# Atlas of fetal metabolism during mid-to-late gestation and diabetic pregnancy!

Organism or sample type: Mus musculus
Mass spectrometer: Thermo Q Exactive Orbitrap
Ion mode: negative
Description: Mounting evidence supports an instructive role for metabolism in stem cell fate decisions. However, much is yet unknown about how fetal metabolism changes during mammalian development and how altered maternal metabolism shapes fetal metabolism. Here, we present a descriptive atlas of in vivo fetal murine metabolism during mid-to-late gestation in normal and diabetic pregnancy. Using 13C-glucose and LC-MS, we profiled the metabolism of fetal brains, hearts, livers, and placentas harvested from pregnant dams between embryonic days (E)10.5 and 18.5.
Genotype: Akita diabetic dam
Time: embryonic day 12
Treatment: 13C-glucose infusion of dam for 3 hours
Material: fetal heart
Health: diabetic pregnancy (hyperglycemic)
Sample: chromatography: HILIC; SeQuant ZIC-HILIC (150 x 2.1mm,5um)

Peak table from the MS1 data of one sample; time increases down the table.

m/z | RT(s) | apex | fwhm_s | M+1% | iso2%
114.0266 | 442 | 1.6e5 | 31 | - | -
231.0981 | 442 | 1.5e5 | 28 | - | -
336.0969 | 442 | 1.5e5 | 19 | - | -
372.1291 | 442 | 1.4e5 | 22 | - | -
242.0513 | 442 | 1.4e5 | 25 | - | -
432.1287 | 442 | 1.1e5 | 28 | - | -
436.1125 | 442 | 1.1e5 | 28 | - | -
187.0602 | 442 | 1.1e5 | 28 | - | -
371.1173 | 442 | 9.4e4 | 25 | - | -
175.0602 | 442 | 9.0e4 | 75 | - | -
162.0478 | 442 | 6.8e4 | 34 | - | -
163.0511 | 442 | 5.4e4 | 28 | - | -
224.0557 | 442 | 4.7e4 | 31 | - | -
438.1489 | 442 | 4.6e4 | 21 | - | -
198.0068 | 442 | 4.6e4 | 28 | - | -
329.1239 | 442 | 4.1e4 | 72 | - | -
440.0372 | 442 | 4.0e4 | 16 | - | -
632.1158 | 442 | 3.8e4 | 12 | - | -
116.9583 | 442 | 3.7e4 | 22 | - | -
228.0812 | 442 | 3.6e4 | 16 | - | -
99.0438 | 442 | 3.6e4 | 25 | - | -
361.1258 | 442 | 3.5e4 | 13 | - | -
156.1018 | 442 | 3.1e4 | 438 | - | -
124.0256 | 445 | 3.1e5 | 31 | - | -
309.0873 | 445 | 2.3e5 | 25 | - | -
880.1499 | 445 | 1.6e5 | 15 | - | -
102.0265 | 445 | 1.4e5 | 31 | - | -
755.1346 | 445 | 1.4e5 | 15 | - | -
404.1126 | 445 | 1.0e5 | 28 | - | -
248.9763 | 445 | 8.5e4 | 15 | - | -
88.0304 | 445 | 6.6e4 | 12 | - | -
145.0399 | 445 | 6.3e4 | 15 | - | -
95.0125 | 445 | 6.1e4 | 28 | - | -
197.0573 | 445 | 4.8e4 | 12 | - | -
122.0438 | 445 | 4.3e4 | 25 | - | -
103.0299 | 445 | 4.0e4 | 31 | - | -
308.0730 | 445 | 3.8e4 | 15 | - | -
309.1209 | 445 | 3.6e4 | 22 | - | -
374.0363 | 448 | 2.2e5 | 28 | - | -
131.0337 | 448 | 2.0e5 | 38 | - | -
115.0300 | 448 | 1.1e5 | 28 | - | -
190.0136 | 448 | 1.0e5 | 25 | - | -
811.5874 | 448 | 9.6e4 | 16 | - | -
249.0324 | 448 | 9.2e4 | 18 | - | -
312.0864 | 448 | 8.7e4 | 21 | - | -
112.0503 | 448 | 7.7e4 | 74 | - | -
81.9515 | 448 | 6.9e4 | 18 | - | -
128.0063 | 448 | 6.7e4 | 22 | - | -
80.9639 | 448 | 6.4e4 | 381 | - | -
937.5997 | 448 | 6.1e4 | 16 | - | -
144.0373 | 448 | 6.0e4 | 31 | - | -
197.9747 | 448 | 5.6e4 | 31 | - | -
209.0085 | 448 | 4.9e4 | 16 | - | -
125.9847 | 448 | 4.9e4 | 25 | - | -
308.1177 | 448 | 4.9e4 | 56 | - | -
164.0545 | 448 | 4.6e4 | 19 | - | -
455.0912 | 448 | 3.8e4 | 21 | - | -
93.9713 | 448 | 3.6e4 | 16 | - | -
882.1460 | 448 | 3.4e4 | 12 | - | -
185.0446 | 448 | 3.4e4 | 21 | - | -
117.0364 | 448 | 3.3e4 | 15 | - | -
254.2487 | 448 | 2.8e4 | 166 | - | -
123.9985 | 451 | 2.9e5 | 28 | - | -
288.0757 | 451 | 2.5e5 | 22 | 28 | -
123.9945 | 451 | 2.5e5 | 21 | - | -
163.9988 | 451 | 2.2e5 | 34 | - | -
145.0811 | 451 | 9.1e4 | 19 | - | -
294.0955 | 451 | 8.7e4 | 19 | - | -
170.0449 | 451 | 8.0e4 | 40 | - | -
167.9962 | 451 | 7.6e4 | 22 | - | -
106.9795 | 451 | 7.4e4 | 25 | - | -
116.0340 | 451 | 5.5e4 | 53 | - | -
328.1349 | 451 | 4.8e4 | 15 | - | -
875.5929 | 451 | 4.3e4 | 12 | - | -
291.0857 | 451 | 3.3e4 | 12 | - | -
467.0555 | 451 | 2.8e4 | 12 | - | -
195.0295 | 451 | 2.5e4 | 25 | - | -
999.1090 | 454 | 1.3e5 | 22 | - | -
250.0200 | 454 | 1.0e5 | 28 | - | -
73.5675 | 454 | 1.0e5 | 19 | - | -
123.9848 | 454 | 1.0e5 | 25 | - | -
123.8963 | 454 | 6.9e4 | 25 | - | -
936.6019 | 454 | 6.1e4 | 16 | - | -
145.1068 | 454 | 5.9e4 | 12 | - | -
270.0288 | 454 | 5.4e4 | 31 | - | -
262.0566 | 454 | 4.2e4 | 31 | - | -
232.0821 | 454 | 4.0e4 | 16 | - | -
257.1029 | 454 | 4.0e4 | 22 | - | -
277.0244 | 454 | 3.9e4 | 18 | - | -
376.0318 | 454 | 3.3e4 | 15 | - | -
273.0752 | 454 | 3.2e4 | 15 | - | -
182.9466 | 454 | 2.9e4 | 25 | - | -
127.0501 | 457 | 3.2e5 | 25 | 16 | -
270.0652 | 457 | 2.7e5 | 25 | 17 | 22
124.0443 | 457 | 2.4e5 | 22 | - | -
148.0707 | 457 | 2.1e5 | 25 | - | -
331.1450 | 457 | 1.3e5 | 25 | - | -
173.0445 | 457 | 1.1e5 | 49 | - | -
276.0852 | 457 | 1.0e5 | 25 | - | -
146.0578 | 457 | 9.1e4 | 22 | - | -
110.0071 | 457 | 7.3e4 | 22 | - | -
395.0796 | 457 | 6.2e4 | 25 | - | -
371.0827 | 457 | 5.6e4 | 62 | - | -
896.0753 | 457 | 5.0e4 | 18 | - | -
125.0343 | 457 | 4.5e4 | 22 | - | -
502.0485 | 457 | 4.0e4 | 15 | - | -
241.0114 | 457 | 3.2e4 | 19 | - | -
272.0444 | 457 | 2.8e4 | 18 | - | -
376.1008 | 457 | 2.7e4 | 31 | - | -
912.1309 | 461 | 1.5e5 | 22 | 52 | -
73.5680 | 461 | 1.5e5 | 13 | - | -
145.0415 | 461 | 1.4e5 | 22 | - | -
145.0552 | 461 | 9.9e4 | 16 | - | -
646.0475 | 461 | 9.6e4 | 31 | - | -
182.9554 | 461 | 8.7e4 | 98 | - | -
311.1094 | 461 | 8.5e4 | 22 | - | -
771.0621 | 461 | 8.1e4 | 25 | - | -
145.0655 | 461 | 7.0e4 | 15 | - | -
188.1030 | 461 | 6.9e4 | 19 | - | -
167.0427 | 461 | 5.7e4 | 31 | - | -
721.0989 | 461 | 5.5e4 | 22 | - | -
596.0842 | 461 | 5.4e4 | 19 | - | -
771.1206 | 461 | 4.8e4 | 19 | - | -
808.1706 | 461 | 4.7e4 | 12 | - | -
255.0088 | 461 | 4.6e4 | 22 | - | -
317.1294 | 461 | 4.0e4 | 12 | - | -
182.9801 | 461 | 2.7e4 | 22 | - | -
249.1492 | 461 | 2.5e4 | 28 | - | -
320.0653 | 464 | 2.8e5 | 25 | - | -
113.0344 | 464 | 1.9e5 | 25 | - | -
521.0330 | 464 | 1.9e5 | 34 | - | -
279.0768 | 464 | 1.3e5 | 41 | - | -
124.0270 | 464 | 1.2e5 | 25 | - | -
191.0553 | 464 | 1.0e5 | 37 | - | -
396.0178 | 464 | 7.7e4 | 34 | - | -
361.0919 | 464 | 7.4e4 | 19 | - | -
195.0408 | 464 | 7.1e4 | 22 | - | -
164.9948 | 464 | 6.1e4 | 19 | - | -
391.1022 | 464 | 6.0e4 | 22 | - | -
585.1236 | 464 | 4.4e4 | 37 | - | -
111.0188 | 464 | 4.0e4 | 25 | - | -
125.8986 | 464 | 3.6e4 | 13 | - | -
466.1228 | 467 | 2.7e5 | 19 | 17 | -
444.1715 | 467 | 1.9e5 | 22 | - | -
297.9723 | 467 | 1.7e5 | 25 | - | -
569.1860 | 467 | 1.6e5 | 19 | 17 | -
266.0879 | 467 | 9.2e4 | 25 | - | -
286.9777 | 467 | 8.2e4 | 37 | - | -
321.1299 | 467 | 8.2e4 | 25 | - | -
343.0814 | 467 | 7.8e4 | 22 | - | -
272.9998 | 467 | 7.1e4 | 22 | - | -
165.0109 | 467 | 5.1e4 | 13 | - | -
411.9830 | 467 | 4.5e4 | 31 | - | -
93.0164 | 467 | 3.9e4 | 131 | - | -
316.0342 | 467 | 3.8e4 | 28 | - | -
267.0912 | 467 | 3.1e4 | 19 | - | -
91.0387 | 467 | 2.4e4 | 96 | - | -
299.0244 | 470 | 2.7e5 | 25 | - | -
341.1085 | 470 | 2.5e5 | 25 | - | -
264.1087 | 470 | 1.8e5 | 22 | - | -
221.0764 | 470 | 1.7e5 | 22 | 21 | 14
377.0015 | 470 | 1.7e5 | 19 | - | -
471.1044 | 470 | 1.5e5 | 22 | - | -
661.1034 | 470 | 1.4e5 | 13 | - | -
196.0279 | 470 | 1.2e5 | 28 | - | -
536.0889 | 470 | 1.0e5 | 13 | - | -
292.0586 | 470 | 7.6e4 | 22 | - | -
399.0948 | 470 | 7.5e4 | 19 | - | -
298.0285 | 470 | 6.6e4 | 19 | - | -
418.1133 | 470 | 6.1e4 | 19 | - | -
236.0771 | 470 | 5.9e4 | 56 | - | -
667.1203 | 470 | 5.3e4 | 22 | - | -
286.0026 | 470 | 4.9e4 | 19 | - | -
172.9570 | 470 | 4.4e4 | 22 | - | -
272.1082 | 470 | 3.8e4 | 13 | - | -
238.1081 | 470 | 3.1e4 | 117 | - | -
417.0946 | 473 | 2.3e5 | 19 | - | -
431.0906 | 473 | 1.8e5 | 19 | - | -
433.0562 | 473 | 1.4e5 | 16 | - | -
414.0850 | 473 | 7.3e4 | 19 | - | -
439.0762 | 473 | 6.0e4 | 13 | - | -
203.0552 | 473 | 5.6e4 | 103 | - | -
217.0825 | 473 | 4.6e4 | 25 | - | -
292.1328 | 473 | 4.4e4 | 18 | - | -
182.9742 | 473 | 3.5e4 | 16 | - | -
299.1188 | 473 | 3.4e4 | 25 | - | -
233.0200 | 473 | 3.2e4 | 13 | - | -
313.0710 | 473 | 2.4e4 | 13 | - | -
116.9272 | 473 | 2.3e4 | 13 | - | -
145.0496 | 476 | 2.7e5 | 22 | - | -
432.0873 | 476 | 1.3e5 | 12 | - | -
573.1269 | 476 | 1.2e5 | 15 | 39 | -
285.9328 | 476 | 8.5e4 | 15 | - | -
324.0934 | 476 | 8.2e4 | 22 | - | -
339.0626 | 476 | 8.1e4 | 19 | - | -
180.0292 | 476 | 6.6e4 | 31 | - | -
308.0419 | 476 | 6.4e4 | 18 | - | -
302.0988 | 476 | 6.1e4 | 15 | - | -
105.0180 | 476 | 5.7e4 | 103 | - | -
199.0368 | 476 | 3.9e4 | 19 | - | -
